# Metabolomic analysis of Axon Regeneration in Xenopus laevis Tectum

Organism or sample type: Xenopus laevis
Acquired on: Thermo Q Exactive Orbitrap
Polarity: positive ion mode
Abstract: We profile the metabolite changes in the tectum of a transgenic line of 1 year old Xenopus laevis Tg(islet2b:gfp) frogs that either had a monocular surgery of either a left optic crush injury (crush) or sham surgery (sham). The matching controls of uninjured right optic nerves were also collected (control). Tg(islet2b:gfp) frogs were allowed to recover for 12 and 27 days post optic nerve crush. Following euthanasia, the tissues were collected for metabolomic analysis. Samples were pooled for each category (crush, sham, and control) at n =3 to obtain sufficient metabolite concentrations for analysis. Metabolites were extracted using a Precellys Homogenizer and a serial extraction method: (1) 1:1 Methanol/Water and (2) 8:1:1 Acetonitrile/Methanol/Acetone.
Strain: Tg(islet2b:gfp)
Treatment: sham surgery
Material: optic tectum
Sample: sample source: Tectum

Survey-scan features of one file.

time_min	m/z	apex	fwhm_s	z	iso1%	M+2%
11.63	95.0606	3.1e4	5	-	-	-
11.63	75.1003	2.6e4	4	-	-	-
11.63	88.1124	2.3e4	4	-	-	-
11.63	81.0452	2.2e4	4	-	-	-
11.63	74.0718	2.1e4	5	-	-	-
11.63	103.0949	1.9e4	4	-	-	-
11.63	90.0917	1.4e4	4	-	-	-
11.68	104.1071	4.0e5	4	-	-	-
11.68	105.0424	1.5e5	5	-	-	-
11.68	144.9818	9.7e4	4	1	4	45
11.68	196.2054	5.9e4	14	-	-	-
11.68	215.1248	5.1e4	9	1	9	-
11.68	217.1040	4.4e4	9	1	9	-
11.68	279.0924	3.0e4	13	-	-	-
11.68	274.1696	2.3e4	9	-	-	-
11.68	181.9877	2.0e4	10	-	-	-
11.68	119.1178	1.9e4	19	-	-	-
11.68	337.1452	1.8e4	8	1	19	-
11.68	223.0141	1.7e4	6	-	-	-
11.68	196.0034	1.5e4	7	-	-	-
11.68	168.1127	1.5e4	8	-	-	-
11.74	113.1073	2.5e5	8	-	-	-
11.74	86.0968	1.1e5	4	1	5	-
11.74	111.0917	8.9e4	20	-	-	-
11.74	208.0388	7.0e4	4	-	-	-
11.74	79.9902	6.4e4	3	-	-	-
11.74	105.1105	6.2e4	4	-	-	-
11.74	102.1279	3.6e4	7	-	-	-
11.74	97.0763	3.5e4	4	1	3	-
11.74	95.0606	2.6e4	5	-	-	-
11.74	106.0458	2.2e4	4	-	-	-
11.74	103.0949	1.6e4	4	-	-	-
11.74	81.0452	1.6e4	4	-	-	-
11.74	146.1172	1.6e4	4	-	-	-
11.75	196.2054	7.5e4	20	1	15	-
11.75	130.1588	2.6e4	14	-	-	-
11.77	336.2732	2.4e4	10	-	-	-
11.77	250.2005	2.1e4	12	-	-	-
11.79	182.1898	5.1e4	31	1	16	-
11.89	74.0969	3.0e5	4	-	-	-
11.93	113.1073	3.4e5	4	1	7	-
11.93	86.0968	2.7e5	4	1	5	-
11.93	83.0608	2.5e5	4	1	6	-
11.93	167.1538	2.4e5	10	-	-	-
11.93	273.1662	2.0e5	5	1	13	-
11.93	313.1974	1.5e5	6	1	17	-
11.93	105.1105	1.3e5	4	-	-	-
11.93	111.0917	1.3e5	5	1	7	-
11.93	285.3335	1.2e5	4	-	-	-
11.93	79.9902	1.1e5	3	-	-	-
11.93	203.1748	8.4e4	4	1	9	-
11.93	102.1279	6.6e4	4	-	-	-
11.93	208.0387	6.2e4	4	-	-	-
11.93	255.1558	5.9e4	4	1	13	-
11.93	125.1071	5.6e4	6	1	7	-
11.93	75.1003	5.5e4	4	-	-	-
11.93	97.0762	5.5e4	4	-	-	-
11.93	215.1248	5.3e4	4	1	10	-
11.93	298.3094	5.2e4	4	1	22	-
11.93	100.1123	5.2e4	8	-	-	-
11.93	95.0606	5.1e4	4	-	-	-
11.93	88.1124	5.0e4	4	-	-	-
11.93	217.1040	4.3e4	4	-	-	-
11.93	106.0458	4.0e4	4	-	-	-
11.93	139.1226	3.8e4	10	1	9	-
11.93	336.2732	3.4e4	5	1	19	-
11.93	103.0949	3.2e4	4	-	-	-
11.93	167.0123	3.1e4	4	-	-	-
11.93	81.0452	3.0e4	4	-	-	-
11.93	261.1300	2.9e4	5	-	-	-
11.93	352.1812	2.9e4	6	1	23	-
11.93	74.0718	2.8e4	4	-	-	-
11.93	331.2079	2.7e4	35	1	17	-
11.93	250.2004	2.7e4	5	-	-	-
11.93	222.1693	2.4e4	4	-	-	-
11.93	119.1178	2.4e4	4	-	-	-
11.93	324.1500	2.4e4	6	1	18	-
11.93	227.0332	2.2e4	4	-	-	-
11.93	123.0790	2.0e4	4	-	-	-
11.93	146.1171	1.9e4	4	-	-	-
11.93	116.1069	1.9e4	4	-	-	-
11.93	240.1797	1.8e4	6	-	-	-
11.93	337.1452	1.7e4	5	1	18	-
11.93	168.1127	1.5e4	4	-	-	-
11.93	226.9507	1.5e4	4	-	-	-
11.93	90.0917	1.4e4	4	-	-	-
11.94	581.3640	2.0e4	24	1	34	6
11.94	106.0863	1.7e4	13	-	-	-
11.94	625.3901	1.6e4	25	1	48	-
11.94	669.4160	1.5e4	12	-	-	-
12.00	83.0608	1.2e5	4	1	6	-
12.00	208.0387	5.9e4	4	-	-	-
12.00	255.1558	4.3e4	4	1	14	-
12.00	79.9901	4.1e4	5	-	-	-
12.00	167.0123	2.3e4	4	-	-	-
12.00	95.0606	1.8e4	4	-	-	-
12.03	102.0915	1.2e5	6	-	-	-
12.10	83.0608	1.9e5	3	1	4	-
12.10	79.9902	9.3e4	3	-	-	-
12.10	95.0607	4.0e4	3	-	-	-
